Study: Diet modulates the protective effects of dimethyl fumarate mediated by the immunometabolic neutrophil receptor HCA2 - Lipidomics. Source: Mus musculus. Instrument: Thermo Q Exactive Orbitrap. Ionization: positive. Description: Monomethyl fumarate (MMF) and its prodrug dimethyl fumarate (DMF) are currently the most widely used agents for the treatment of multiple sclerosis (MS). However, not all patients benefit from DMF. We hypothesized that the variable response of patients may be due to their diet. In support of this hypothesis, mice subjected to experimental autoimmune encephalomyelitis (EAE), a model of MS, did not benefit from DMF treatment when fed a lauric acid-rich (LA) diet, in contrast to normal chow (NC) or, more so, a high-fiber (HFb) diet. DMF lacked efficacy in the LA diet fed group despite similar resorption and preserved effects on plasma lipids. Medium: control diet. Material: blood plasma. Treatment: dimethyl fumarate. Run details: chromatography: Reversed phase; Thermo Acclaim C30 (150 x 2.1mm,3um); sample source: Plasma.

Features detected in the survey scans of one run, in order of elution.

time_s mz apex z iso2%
71 914.546 7.8e6 - -
71 936.560 6.5e6 - -
72 606.866 8.4e6 - -
72 707.915 8.2e6 - -
72 1150.672 4.9e6 - -
72 1194.697 4.4e6 - -
72 1062.618 4.2e6 - -
72 824.479 3.8e6 - -
72 721.415 3.7e6 - -
74 660.855 9.9e6 2 -
74 525.284 9.7e6 - -
74 544.318 9.5e6 - -
74 653.370 7.9e6 - -
74 858.972 7.4e6 - -
74 1551.859 7.3e6 1 -
74 837.461 6.6e6 2 -
74 872.998 6.5e6 - -
74 558.994 6.5e6 - -
74 529.309 6.5e6 3 -
74 880.984 6.3e6 - -
74 754.420 5.8e6 - -
74 732.406 5.5e6 - -
74 727.896 5.4e6 - -
74 895.511 5.0e6 - -
74 719.910 4.4e6 - -
76 1595.882 8.5e6 1 -
76 850.985 8.4e6 2 -
76 749.909 7.5e6 - -
76 1611.855 7.0e6 1 -
76 573.333 6.7e6 3 -
76 1655.881 5.6e6 - -
76 567.292 5.2e6 - -
76 608.842 5.0e6 2 -
76 1002.015 4.3e6 - -
76 697.356 4.1e6 - -
76 585.283 4.1e6 - -
76 889.433 3.8e6 - -
76 584.854 3.2e6 - -
78 1111.599 1.0e7 - -
78 782.887 9.9e6 - -
78 979.501 8.8e6 - -
78 1067.574 8.1e6 1 -
78 1127.573 7.8e6 - -
78 829.434 6.8e6 - -
78 957.988 6.8e6 - -
78 613.335 6.7e6 - -
78 1083.549 6.6e6 - -
78 1015.540 5.9e6 - -
78 1238.721 5.8e6 - -
78 657.361 5.7e6 - -
78 541.257 5.5e6 - -
78 873.459 4.8e6 - -
78 757.355 4.7e6 - -
78 631.356 4.5e6 - -
78 845.407 4.4e6 - -
78 801.382 4.3e6 - -
78 653.330 3.7e6 - -
78 673.335 3.7e6 - -
78 497.231 3.5e6 - -
78 669.304 3.5e6 - -
80 985.539 6.3e6 2 -
80 902.998 5.3e6 - -
80 629.310 4.7e6 - -
80 881.487 3.9e6 - -
80 705.883 3.2e6 - -
83 836.960 7.8e6 - -
83 717.936 4.3e6 - -
83 276.142 2.5e6 - -
85 557.677 4.5e6 - -
85 395.267 3.6e6 - -
85 528.327 2.0e6 - -
91 443.238 3.8e6 - -
91 331.042 1.7e6 1 -
91 842.534 1.0e6 - -
91 315.078 1.0e6 - -
91 908.573 9.4e5 - -
91 886.561 9.0e5 - -
91 277.214 4.2e5 - -
94 504.169 6.6e6 1 31
94 250.176 1.8e6 - -
94 389.155 1.6e6 - -
94 321.240 1.4e6 - -
94 387.272 1.1e6 - -
94 346.007 8.7e5 - -
94 310.233 8.5e5 - -
94 798.509 8.0e5 2 -
94 295.225 6.6e5 - -
94 279.092 6.5e5 - -
94 771.481 5.5e5 - -
94 372.129 5.4e5 - -
94 361.233 5.1e5 - -
94 626.737 4.9e5 - -
94 776.997 4.6e5 - -
94 478.195 3.0e5 - -
94 656.422 2.8e5 - -
94 754.985 2.6e5 - -
96 302.148 3.1e6 1 -
96 512.332 2.4e6 1 -
96 350.148 1.2e6 1 -
96 501.286 1.2e6 - -
96 324.130 9.1e5 - -
96 821.022 7.7e5 2 -
96 335.147 7.4e5 - -
96 405.128 5.2e5 - -
96 456.329 4.8e5 - -
96 582.710 3.6e5 - -
96 464.280 3.5e5 - -
96 710.456 2.3e5 - -
98 289.105 9.7e5 - -
98 353.227 7.8e5 1 -
98 534.314 5.4e5 - -
98 536.331 4.3e5 - -
98 469.275 2.5e5 - -
98 369.202 2.2e5 - -
98 410.287 2.1e5 - -
99 338.145 4.6e5 1 -
99 301.096 4.1e5 - -
99 877.555 3.0e5 2 -
99 419.237 2.9e5 - -
99 856.043 2.8e5 - -
99 777.500 2.8e5 - -
99 627.072 2.8e5 - -
99 264.194 2.5e5 - -
99 275.124 2.2e5 - -
102 316.163 2.8e6 1 -
102 753.471 1.1e6 1 -
102 435.211 5.3e5 - -
102 303.120 3.0e5 - -
102 583.251 3.0e5 - -
102 514.350 2.9e5 - -
102 368.277 2.7e5 - -
102 538.347 2.6e5 - -
104 409.253 4.4e6 1 3
104 425.227 3.6e6 1 6
104 445.230 3.9e5 1 36
104 351.250 2.8e5 - -
104 900.071 2.8e5 - -
104 461.203 2.6e5 - -
104 411.270 2.5e5 - -
104 584.331 2.3e5 - -
104 834.030 2.2e5 - -
104 344.277 2.0e5 - -
106 769.444 3.2e5 1 -
106 513.275 3.0e5 - -
106 343.293 2.4e5 - -
108 636.162 2.9e5 1 -
108 278.207 2.6e5 - -
109 367.243 3.2e5 - -
111 540.362 5.0e5 1 -
111 560.330 2.5e5 - -
113 650.420 2.7e5 - -
114 370.292 5.0e5 1 -
114 878.563 3.8e5 2 -
114 835.037 3.1e5 - -
114 337.232 2.8e5 1 -
114 922.589 2.0e5 - -
115 415.202 2.3e5 - -
117 335.216 1.5e6 1 -
117 413.284 7.1e5 1 -
117 351.190 6.7e5 1 -
117 318.238 2.4e5 - -
117 429.258 2.3e5 - -
117 621.069 2.1e5 - -
120 439.274 2.8e6 1 3
120 834.537 3.9e5 - -
120 396.308 2.7e5 1 -
122 347.015 3.2e5 - -
125 492.305 1.1e6 1 -
125 321.238 2.9e5 - -
125 536.331 2.3e5 - -
126 389.970 3.1e5 - -
128 305.245 5.5e5 1 -
128 679.434 3.9e5 - -
128 665.431 2.1e5 3 -
128 514.288 2.1e5 - -
129 455.270 5.4e6 1 -
129 564.303 3.3e6 1 -
129 394.329 1.3e6 1 -
129 580.276 1.0e6 1 -
129 505.230 9.4e5 1 -
129 372.308 8.2e5 - -
129 524.310 4.8e5 - -
129 588.302 2.6e5 - -
129 835.543 2.3e5 - -
129 969.347 2.1e5 - -
135 946.578 3.0e5 - -
135 823.517 2.9e5 - -
135 813.530 2.3e5 - -
135 912.896 2.3e5 - -
135 902.303 2.2e5 - -
136 540.303 4.2e6 1 -
136 739.493 3.1e6 1 11
136 490.288 2.5e6 1 -
136 481.230 1.5e6 1 -
136 500.311 1.1e6 - -
136 556.277 1.1e6 1 -
136 450.295 5.8e5 - -
136 893.308 3.7e5 - -
136 815.257 2.8e5 - -
136 811.258 2.7e5 - -
136 883.545 2.6e5 - -
136 888.047 2.3e5 - -
139 506.322 8.9e5 - -
139 603.290 8.5e5 - -
139 506.262 6.0e5 - -
139 948.590 4.0e5 - -
139 827.498 3.8e5 - -
139 934.248 3.5e5 - -
139 959.098 3.3e5 - -
139 861.541 2.9e5 - -
142 621.300 8.6e5 - -
142 880.542 5.8e5 - -
142 870.290 4.7e5 - -
142 722.454 3.9e5 - -
142 905.232 3.5e5 - -
142 788.742 3.2e5 - -
144 606.293 7.2e6 1 10
144 516.304 6.2e6 1 -
144 531.246 5.4e6 1 -
144 457.231 1.8e6 - -
144 532.278 1.4e6 - -
144 904.067 9.5e5 - -
144 668.175 7.9e5 - -
144 796.166 7.9e5 - -
144 1057.619 6.7e5 - -
144 733.462 5.8e5 - -
144 744.717 5.6e5 - -
144 1095.677 5.6e5 - -
144 744.467 5.4e5 - -
144 924.570 5.3e5 - -
144 980.612 5.1e5 - -
144 723.712 5.0e5 - -
145 1157.650 8.8e6 1 -
145 1083.633 5.5e6 1 -
145 476.312 2.4e6 - -
145 957.840 9.3e5 - -
145 903.310 8.3e5 - -
145 893.559 7.1e5 - -
145 913.815 6.8e5 - -
145 929.587 5.7e5 - -
145 809.491 5.4e5 - -
148 550.326 6.0e6 1 -
148 1035.635 4.1e6 1 -
148 1059.635 2.8e6 1 -
148 925.827 1.7e6 - -
148 870.041 1.1e6 - -
148 448.340 1.0e6 - -
148 969.854 9.5e5 - -
148 825.183 8.8e5 - -
151 1038.656 5.9e6 - -
151 507.246 4.8e6 1 -
151 582.293 4.7e6 1 -
151 526.291 4.1e6 - -
151 869.543 3.9e6 - -
151 326.376 2.9e6 - -
151 898.559 2.1e6 - -
151 883.884 2.0e6 3 -
151 942.919 1.6e6 - -
151 903.058 1.3e6 - -
151 925.576 1.3e6 2 -
151 781.827 9.2e5 - -
154 1628.978 6.4e6 1 -
154 1101.623 4.1e6 1 65
154 891.801 2.3e6 - -
154 971.935 1.7e6 - -
154 783.476 1.3e6 - -
157 1604.981 9.8e6 1 64
157 520.370 5.2e6 - -
157 1333.315 3.5e6 2 -
157 913.234 2.5e6 3 -
157 928.245 2.2e6 - -
157 937.088 2.1e6 - -
157 1073.648 2.1e6 2 -
157 936.078 2.0e6 - -
157 337.272 1.7e6 - -
157 871.046 1.7e6 - -
157 858.780 1.6e6 - -
157 947.589 1.5e6 2 -
157 837.777 1.3e6 - -
157 871.298 1.2e6 - -
157 1065.990 1.1e6 - -
157 936.582 1.1e6 - -
157 980.355 1.0e6 - -
157 968.846 1.0e6 - -
160 1001.652 8.7e6 - -
160 1558.999 6.9e6 1 -
160 1321.315 5.2e6 - -
160 898.894 2.8e6 - -
160 1063.156 2.8e6 - -
160 1021.623 2.7e6 1 -
160 825.516 2.3e6 - -
160 1050.653 2.1e6 1 75
160 914.821 2.0e6 - -
160 947.841 1.9e6 2 -
160 848.781 1.8e6 - -
160 854.532 1.7e6 3 -
160 881.802 1.6e6 2 -
160 937.336 1.4e6 - -
160 810.841 1.2e6 - -
160 937.583 1.1e6 - -
160 936.327 1.1e6 - -
160 848.532 1.0e6 2 -
160 947.337 9.1e5 - -
162 1077.624 6.1e6 1 55
162 936.835 2.7e6 - -
162 1062.151 2.5e6 - -
162 924.821 2.4e6 2 -
162 942.584 2.3e6 - -
162 839.857 1.2e6 3 -
162 838.028 1.0e6 - -
162 788.492 8.6e5 - -
166 558.293 6.5e6 1 18
166 478.290 6.5e6 - -
166 1023.638 2.2e6 - -
166 822.518 2.1e6 - -
166 892.808 2.0e6 - -
166 1129.637 1.8e6 - -
166 881.551 1.7e6 2 -
166 903.815 1.6e6 - -
166 859.536 1.3e6 2 -
166 1082.007 1.2e6 - -
166 926.329 1.2e6 - -
169 822.266 1.8e6 2 -
169 903.562 1.7e6 1 -
169 925.072 1.2e6 - -
171 508.337 8.1e6 1 -
171 1022.299 1.2e6 3 -
171 837.523 1.1e6 - -
174 400.340 5.1e6 - -
174 778.240 4.9e6 2 -
174 767.234 4.3e6 2 -
174 789.247 4.2e6 2 -
174 777.989 2.8e6 2 -
174 811.260 2.7e6 2 -
174 723.962 2.5e6 2 -
174 679.433 2.5e6 - -
174 688.443 2.5e6 3 -
174 528.342 2.3e6 - -
174 1025.651 2.2e6 - -
174 800.003 2.1e6 2 -
174 811.010 2.1e6 1 -
174 833.272 2.1e6 - -
174 978.610 1.8e6 - -
174 703.119 1.7e6 3 -
174 509.261 1.6e6 - -
174 948.590 1.5e6 - -
174 993.285 1.4e6 - -
174 833.020 1.3e6 2 -
174 963.935 1.2e6 - -
174 1052.320 1.2e6 - -
174 847.202 1.2e6 - -
174 1096.347 1.2e6 - -
174 844.028 9.9e5 - -
174 948.923 9.7e5 3 -
174 657.169 9.1e5 - -
174 1008.295 8.1e5 - -
177 928.582 8.5e6 3 -
177 767.486 7.0e6 1 -
177 756.227 5.8e6 2 -
177 734.214 5.7e6 2 -
177 534.293 5.4e6 1 -
177 723.208 5.2e6 2 -
177 745.221 4.5e6 2 -
177 972.608 4.5e6 3 -
177 712.453 4.3e6 2 -
177 913.586 4.3e6 2 -
177 915.920 4.2e6 - -
177 935.597 4.1e6 2 -
177 701.195 4.0e6 2 -
177 755.976 4.0e6 2 -
177 766.984 3.9e6 1 -
177 744.970 3.8e6 2 -
177 800.253 3.7e6 1 -
177 733.964 3.7e6 2 -
177 700.944 3.3e6 2 -
177 1081.634 3.2e6 1 -
177 689.938 3.0e6 2 -
177 659.094 3.0e6 3 -
177 673.769 3.0e6 3 -
177 711.951 2.9e6 - -
177 679.182 2.8e6 2 -
177 1016.967 2.6e6 3 -
177 959.946 2.6e6 - -
177 644.419 2.5e6 3 -
177 834.856 2.5e6 - -
177 629.743 2.4e6 3 -
177 1001.958 2.3e6 3 -
177 849.865 2.3e6 - -
177 957.610 2.2e6 2 -
177 788.995 2.2e6 2 -
177 864.206 2.1e6 3 -
177 820.514 2.1e6 - -
177 979.625 1.9e6 2 -
177 878.882 1.9e6 - -
177 678.931 1.8e6 - -
177 919.908 1.7e6 3 -
177 905.235 1.7e6 3 -
177 908.901 1.6e6 - -
177 1001.637 1.5e6 - -
177 934.584 1.5e6 3 -
